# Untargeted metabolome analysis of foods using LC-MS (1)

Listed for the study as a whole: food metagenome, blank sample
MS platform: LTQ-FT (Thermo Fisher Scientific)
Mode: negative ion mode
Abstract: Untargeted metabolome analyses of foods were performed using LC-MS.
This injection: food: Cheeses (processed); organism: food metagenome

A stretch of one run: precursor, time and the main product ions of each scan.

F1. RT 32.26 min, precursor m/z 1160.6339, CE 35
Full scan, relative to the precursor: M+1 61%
	(354.220 13)
	(451.326 7)
	(711.452 58)
	(712.449 14)
	(803.609 12)
	(804.606 9)
	(839.502 6)
	(856.658 3)
	(900.525 100)
	(901.564 43)
	(914.484 5)
	(1029.423 8)
	(1030.503 3)
	(1142.551 34)
	(1143.589 32)
	(1144.706 7)

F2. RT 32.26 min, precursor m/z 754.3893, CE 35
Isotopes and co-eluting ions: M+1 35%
	(639.479 6)
	(640.446 7)
	(719.484 60)
	(720.443 100)
	(736.448 56)
	(737.416 75)
	(738.462 5)

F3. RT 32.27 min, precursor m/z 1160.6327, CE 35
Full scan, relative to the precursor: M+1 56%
	(336.232 4)
	(354.317 9)
	(451.330 6)
	(711.432 44)
	(803.572 12)
	(839.559 5)
	(900.601 100)
	(914.643 4)
	(1029.532 7)
	(1141.919 5)
	(1142.650 30)
	(1143.687 13)

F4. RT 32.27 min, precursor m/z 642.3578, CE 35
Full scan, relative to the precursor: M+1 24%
	(399.405 4)
	(468.434 5)
	(479.328 7)
	(486.317 5)
	(496.452 17)
	(582.496 8)
	(600.397 10)
	(624.420 100)
	(625.428 8)

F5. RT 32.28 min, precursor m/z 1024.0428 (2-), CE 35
	(971.520 5)
	(972.411 16)
	(984.326 100)
	(993.330 6)
	(1875.056 5)
	(1876.017 4)
	(1970.291 7)

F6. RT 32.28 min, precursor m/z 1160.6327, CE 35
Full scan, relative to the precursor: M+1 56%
	(354.255 12)
	(451.301 9)
	(711.443 51)
	(712.534 15)
	(803.542 10)
	(804.564 11)
	(839.565 4)
	(900.530 100)
	(901.546 44)
	(914.639 3)
	(1029.549 6)
	(1142.559 29)
	(1143.583 23)
	(1144.630 5)

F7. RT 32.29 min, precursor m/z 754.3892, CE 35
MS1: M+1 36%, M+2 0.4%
	(639.489 11)
	(640.496 5)
	(719.478 100)
	(720.459 56)
	(736.445 91)
	(737.423 46)

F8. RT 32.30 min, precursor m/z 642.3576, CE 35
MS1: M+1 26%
	(399.361 4)
	(468.282 6)
	(479.439 7)
	(486.387 6)
	(496.386 19)
	(513.507 4)
	(582.471 8)
	(600.491 9)
	(624.417 100)
	(625.468 7)

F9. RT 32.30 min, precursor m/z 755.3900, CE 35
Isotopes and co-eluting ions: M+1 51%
	(639.555 10)
	(640.596 7)
	(719.463 100)
	(720.474 93)
	(736.444 97)
	(737.452 74)
	(738.516 4)

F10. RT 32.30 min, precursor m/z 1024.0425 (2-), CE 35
	(971.558 5)
	(972.402 16)
	(984.349 100)
	(993.375 6)
	(1006.326 4)
	(1874.981 5)
	(1875.939 5)

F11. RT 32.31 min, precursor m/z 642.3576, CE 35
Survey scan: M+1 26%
	(399.385 6)
	(468.354 5)
	(479.312 7)
	(480.463 3)
	(486.361 7)
	(496.415 17)
	(497.520 8)
	(513.408 4)
	(582.400 7)
	(583.437 5)
	(600.483 9)
	(601.539 5)
	(607.427 4)
	(624.416 100)
	(625.450 71)
	(626.375 5)

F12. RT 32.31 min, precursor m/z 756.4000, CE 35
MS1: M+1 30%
	(468.410 4)
	(496.399 12)
	(582.490 6)
	(600.486 7)
	(624.466 80)
	(640.472 10)
	(641.527 3)
	(642.544 6)
	(714.555 15)
	(720.452 100)
	(721.448 41)
	(737.438 98)
	(738.452 51)
	(739.401 26)

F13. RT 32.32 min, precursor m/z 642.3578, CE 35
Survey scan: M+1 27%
	(399.450 4)
	(468.445 5)
	(479.350 7)
	(486.311 6)
	(496.508 19)
	(513.435 4)
	(582.429 7)
	(600.508 10)
	(624.457 100)
	(625.408 7)

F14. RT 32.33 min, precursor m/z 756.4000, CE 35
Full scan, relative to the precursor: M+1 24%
	(468.360 5)
	(479.311 4)
	(496.458 12)
	(513.474 3)
	(582.390 9)
	(600.404 11)
	(624.482 100)
	(640.566 7)
	(642.592 8)
	(696.449 3)
	(704.599 3)
	(714.541 18)
	(720.389 78)
	(721.411 42)
	(722.405 4)
	(737.442 74)
	(738.440 57)
	(739.411 31)

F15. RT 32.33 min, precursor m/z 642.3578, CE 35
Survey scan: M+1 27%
	(399.375 5)
	(468.380 5)
	(479.403 5)
	(486.357 6)
	(496.441 17)
	(497.537 5)
	(513.439 4)
	(582.462 5)
	(583.491 3)
	(600.398 8)
	(601.452 3)
	(607.478 3)
	(624.473 100)
	(625.423 40)

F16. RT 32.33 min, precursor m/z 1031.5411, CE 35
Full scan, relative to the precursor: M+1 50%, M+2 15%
	(354.379 4)
	(674.493 14)
	(771.437 8)
	(801.547 8)
	(899.498 13)
	(900.406 13)
	(916.783 3)
	(933.535 11)
	(951.695 15)
	(969.839 3)
	(1012.105 9)
	(1013.512 100)
	(1014.617 14)

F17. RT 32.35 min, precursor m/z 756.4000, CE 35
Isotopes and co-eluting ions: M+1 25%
	(468.459 5)
	(479.469 3)
	(496.416 14)
	(513.402 6)
	(582.386 9)
	(600.405 9)
	(624.466 100)
	(640.537 7)
	(641.686 3)
	(642.578 5)
	(696.405 4)
	(714.498 19)
	(720.466 74)
	(721.410 29)
	(722.552 4)
	(737.452 75)
	(738.422 48)
	(739.548 33)

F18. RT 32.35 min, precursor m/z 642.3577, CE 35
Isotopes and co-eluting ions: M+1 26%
	(399.377 5)
	(468.464 5)
	(479.367 6)
	(486.364 7)
	(496.433 18)
	(497.446 5)
	(513.448 3)
	(582.497 5)
	(600.462 9)
	(607.522 3)
	(624.448 100)
	(625.464 43)

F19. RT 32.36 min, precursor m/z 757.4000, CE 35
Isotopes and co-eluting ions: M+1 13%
	(468.389 5)
	(479.402 4)
	(496.415 13)
	(497.528 4)
	(513.510 5)
	(582.403 8)
	(583.472 5)
	(600.461 14)
	(624.474 100)
	(625.492 36)
	(642.486 7)
	(696.290 3)
	(714.473 18)
	(715.601 7)
	(720.674 4)
	(721.475 21)
	(722.421 11)
	(738.444 44)
	(739.467 45)
	(740.539 12)

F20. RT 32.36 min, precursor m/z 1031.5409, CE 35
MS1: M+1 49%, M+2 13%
	(469.483 7)
	(642.471 4)
	(674.549 47)
	(771.570 37)
	(840.020 11)
	(855.936 4)
	(871.965 4)
	(900.201 4)
	(902.535 6)
	(916.442 10)
	(951.547 38)
	(962.615 9)
	(991.947 9)
	(1013.494 100)
	(1014.664 32)

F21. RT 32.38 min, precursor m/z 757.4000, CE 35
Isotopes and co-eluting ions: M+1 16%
	(468.378 5)
	(479.345 4)
	(496.437 15)
	(497.489 5)
	(513.453 5)
	(582.448 9)
	(583.471 5)
	(600.435 12)
	(601.427 3)
	(624.450 100)
	(625.460 45)
	(642.491 7)
	(697.484 3)
	(714.498 19)
	(715.419 9)
	(720.693 5)
	(721.452 20)
	(722.421 11)
	(738.470 42)
	(739.446 50)
	(740.493 15)

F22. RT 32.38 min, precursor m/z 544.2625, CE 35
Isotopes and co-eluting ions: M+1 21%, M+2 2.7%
	(202.128 3)
	(397.286 45)
	(415.286 100)
	(526.372 53)

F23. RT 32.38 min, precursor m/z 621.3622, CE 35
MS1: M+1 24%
	(577.424 100)

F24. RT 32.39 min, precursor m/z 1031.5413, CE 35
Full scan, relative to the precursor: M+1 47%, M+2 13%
	(354.347 8)
	(451.467 7)
	(663.516 14)
	(674.568 19)
	(699.991 4)
	(719.576 8)
	(729.632 3)
	(771.644 15)
	(800.179 8)
	(855.758 10)
	(889.617 11)
	(899.675 4)
	(901.588 6)
	(916.547 5)
	(927.611 3)
	(951.438 24)
	(1011.911 11)
	(1013.488 100)
	(1014.870 10)
	(1016.688 5)

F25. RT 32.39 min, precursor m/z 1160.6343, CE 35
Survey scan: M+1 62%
	(354.306 11)
	(355.348 6)
	(451.362 4)
	(711.433 34)
	(712.449 46)
	(713.529 8)
	(803.570 5)
	(804.559 16)
	(805.564 4)
	(840.568 4)
	(900.719 37)
	(901.535 100)
	(902.552 25)
	(915.569 4)
	(1030.514 7)
	(1031.533 3)
	(1143.555 40)
	(1144.572 27)
	(1145.718 6)

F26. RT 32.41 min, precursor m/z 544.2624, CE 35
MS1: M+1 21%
	(202.063 3)
	(397.341 47)
	(415.351 100)
	(526.315 57)

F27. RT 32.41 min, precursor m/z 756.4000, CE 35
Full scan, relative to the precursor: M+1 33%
	(468.310 5)
	(479.288 4)
	(496.435 13)
	(497.537 6)
	(513.478 4)
	(582.424 7)
	(583.490 5)
	(600.386 11)
	(601.413 6)
	(607.445 3)
	(624.441 100)
	(625.459 61)
	(642.393 8)
	(643.415 3)
	(696.516 3)
	(697.554 3)
	(714.482 18)
	(715.496 12)
	(720.713 3)
	(721.470 16)
	(722.434 10)
	(723.449 4)
	(738.438 37)
	(739.450 48)
	(740.476 18)

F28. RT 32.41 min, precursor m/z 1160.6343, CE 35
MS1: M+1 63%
	(336.350 4)
	(354.280 12)
	(355.396 6)
	(451.342 6)
	(452.230 5)
	(694.528 3)
	(711.466 27)
	(712.499 44)
	(713.493 6)
	(804.527 11)
	(805.744 5)
	(840.676 4)
	(857.596 4)
	(897.603 3)
	(900.674 35)
	(901.554 100)
	(902.603 27)
	(915.512 5)
	(1030.365 6)
	(1143.624 41)
	(1144.643 26)
	(1145.589 4)

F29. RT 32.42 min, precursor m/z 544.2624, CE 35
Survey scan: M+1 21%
	(397.291 47)
	(398.372 9)
	(415.272 100)
	(416.367 20)
	(501.319 3)
	(526.371 53)
	(527.449 14)

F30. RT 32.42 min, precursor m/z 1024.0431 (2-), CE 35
	(971.923 5)
	(972.611 4)
	(984.350 100)
	(993.340 4)
	(1006.329 3)

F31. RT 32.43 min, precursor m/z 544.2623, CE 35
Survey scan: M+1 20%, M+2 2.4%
	(202.178 3)
	(397.280 48)
	(415.332 100)
	(526.305 56)

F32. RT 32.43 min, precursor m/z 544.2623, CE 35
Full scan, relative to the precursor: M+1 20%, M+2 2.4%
	(397.262 43)
	(398.376 13)
	(415.297 100)
	(416.305 25)
	(501.369 4)
	(526.319 55)
	(527.382 18)

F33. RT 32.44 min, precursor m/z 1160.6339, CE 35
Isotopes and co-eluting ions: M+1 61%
	(354.261 9)
	(355.236 7)
	(451.260 5)
	(452.383 3)
	(711.445 26)
	(712.454 46)
	(713.607 7)
	(803.560 4)
	(804.537 9)
	(805.499 6)
	(840.636 4)
	(900.646 33)
	(901.589 100)
	(902.559 24)
	(915.574 3)
	(1030.505 5)
	(1126.567 4)
	(1143.595 37)
	(1144.580 28)
	(1145.668 5)

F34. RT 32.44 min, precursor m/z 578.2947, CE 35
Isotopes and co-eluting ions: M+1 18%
	(301.192 4)
	(447.246 5)
	(518.449 4)
	(536.472 8)
	(543.347 19)
	(560.368 100)
	(561.327 9)

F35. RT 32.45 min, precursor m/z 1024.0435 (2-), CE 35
	(963.055 3)
	(972.026 7)
	(975.369 4)
	(984.162 100)
	(993.174 5)
	(1874.963 3)
	(1978.915 4)

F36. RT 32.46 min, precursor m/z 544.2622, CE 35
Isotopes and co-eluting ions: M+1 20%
	(202.219 4)
	(397.284 48)
	(398.303 11)
	(415.307 100)
	(416.344 21)
	(526.312 54)
	(527.435 15)

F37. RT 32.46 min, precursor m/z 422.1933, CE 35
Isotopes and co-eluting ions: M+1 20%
	(127.921 8)
	(180.080 9)
	(223.135 12)
	(293.198 100)
	(378.393 6)

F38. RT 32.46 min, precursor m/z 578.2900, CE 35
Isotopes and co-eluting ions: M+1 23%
	(301.284 4)
	(447.285 5)
	(518.484 3)
	(536.407 9)
	(543.362 20)
	(560.373 100)
	(561.439 10)

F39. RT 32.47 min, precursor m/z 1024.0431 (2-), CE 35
	(963.227 4)
	(975.427 4)
	(984.216 100)
	(993.114 4)

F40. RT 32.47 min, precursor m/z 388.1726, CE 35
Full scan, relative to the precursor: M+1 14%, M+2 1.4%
	(127.944 16)
	(239.180 5)
	(241.104 100)
	(257.130 6)
	(259.108 8)
	(308.178 3)
	(352.189 19)
	(370.171 31)
